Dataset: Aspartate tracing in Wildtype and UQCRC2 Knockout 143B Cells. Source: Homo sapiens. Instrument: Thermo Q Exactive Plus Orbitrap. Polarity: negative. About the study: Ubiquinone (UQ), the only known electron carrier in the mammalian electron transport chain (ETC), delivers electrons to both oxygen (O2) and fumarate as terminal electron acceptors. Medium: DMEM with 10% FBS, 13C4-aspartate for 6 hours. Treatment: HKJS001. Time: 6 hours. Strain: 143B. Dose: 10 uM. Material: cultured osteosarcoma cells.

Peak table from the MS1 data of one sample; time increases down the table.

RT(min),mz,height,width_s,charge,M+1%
10.58,152.070,2.8e4,13,-,-
10.58,119.034,2.6e4,20,-,-
10.58,392.870,2.3e4,34,-,-
10.59,356.861,5.8e4,50,-,-
10.61,274.872,1.9e5,61,-,-
10.61,118.950,7.2e4,64,-,-
10.61,271.057,6.4e4,13,1,12
10.61,157.115,5.9e4,10,-,-
10.61,276.895,4.9e4,50,-,-
10.61,220.899,4.3e4,19,-,-
10.61,90.932,4.2e4,35,-,-
10.61,150.055,3.1e4,19,-,-
10.61,201.149,2.4e4,13,-,-
10.61,336.886,5.9e4,51,-,-
10.63,216.915,8.9e4,57,-,-
10.63,108.020,4.2e4,9,-,-
10.63,77.968,3.3e4,45,-,-
10.63,176.889,2.8e4,6,-,-
10.63,330.901,2.6e4,15,-,-
10.63,186.084,2.5e4,17,-,-
10.63,138.946,2.4e4,17,-,-
10.64,252.924,7.7e4,28,-,-
10.66,234.913,1.5e5,42,-,-
10.66,196.928,3.4e4,36,-,-
10.66,168.049,3.4e4,64,-,-
10.66,428.016,2.5e4,52,-,-
10.68,312.890,4.8e4,29,-,-
10.68,214.832,3.3e4,17,-,-
10.68,126.091,3.1e4,9,-,-
10.68,137.949,2.5e4,13,-,-
10.68,113.034,2.4e4,6,-,-
10.71,125.899,9.9e4,13,-,-
10.71,118.997,7.3e4,17,-,-
10.71,127.896,5.0e4,96,-,-
10.71,137.096,3.9e4,61,-,-
10.71,198.904,3.8e4,39,-,-
10.71,294.880,2.6e4,28,-,-
10.71,184.097,2.5e4,35,-,-
10.71,338.066,1.3e5,13,-,-
10.73,149.008,1.7e5,17,-,-
10.73,157.115,6.5e4,10,-,-
10.73,136.039,3.4e4,79,-,-
10.73,108.020,3.1e4,9,-,-
10.73,120.044,2.9e4,20,-,-
10.73,99.080,2.8e4,20,-,-
10.75,107.035,2.6e5,12,-,-
10.75,175.061,4.7e4,12,-,-
10.75,187.061,3.6e4,4,-,-
10.75,99.018,2.9e4,12,-,-
10.75,183.065,2.7e4,13,-,-
10.75,446.009,2.3e4,41,-,-
10.78,165.054,2.8e4,22,-,-
10.78,655.108,3.4e4,17,-,-
10.80,132.055,1.4e5,12,-,-
10.80,125.899,1.1e5,6,-,-
10.80,148.050,6.9e4,9,-,-
10.80,92.024,5.4e4,10,-,-
10.80,91.029,4.6e4,12,-,-
10.80,81.044,4.1e4,7,-,-
10.80,406.001,2.8e4,27,-,-
10.80,127.050,2.5e4,15,-,-
10.80,97.064,2.3e4,22,-,-
10.81,614.155,1.5e5,15,1,19
10.83,668.064,1.5e5,15,-,-
10.83,731.097,5.2e4,17,-,-
10.83,136.050,4.2e4,10,-,-
10.83,135.893,3.1e4,9,-,-
10.83,671.056,3.0e4,17,1,44
10.83,147.066,2.7e4,7,-,-
10.83,334.026,2.5e4,6,-,-
10.83,635.124,2.4e4,17,1,55
10.83,163.075,2.3e4,7,-,-
10.85,107.933,5.4e4,83,-,-
10.85,649.100,4.1e4,17,1,36
10.85,333.028,3.4e4,15,2,50
10.85,214.188,2.7e4,13,-,-
10.85,122.043,2.3e4,9,-,-
10.86,633.127,2.3e5,16,1,27
10.86,669.060,1.8e5,16,1,31
10.86,610.112,3.1e4,16,-,-
10.88,236.023,1.5e5,13,-,-
10.88,709.121,7.1e4,16,-,-
10.88,137.026,6.5e4,17,-,-
10.88,152.070,4.7e4,12,-,-
10.88,211.133,4.1e4,210,-,-
10.88,304.060,3.7e4,16,-,-
10.88,111.080,2.5e4,6,-,-
10.88,305.570,9.0e4,16,-,-
10.90,275.088,2.3e5,13,1,13
10.90,166.974,4.7e4,15,-,-
10.90,156.102,4.1e4,120,-,-
10.90,108.020,3.3e4,9,-,-
10.90,119.033,3.1e4,7,-,-
10.90,100.002,2.9e4,9,-,-
10.90,187.106,2.6e4,12,-,-
10.92,588.074,4.3e4,16,1,25
10.92,127.002,2.4e4,15,-,-
10.95,189.003,8.4e4,16,-,-
10.95,157.115,6.5e4,12,-,-
10.95,133.086,3.0e4,41,-,-
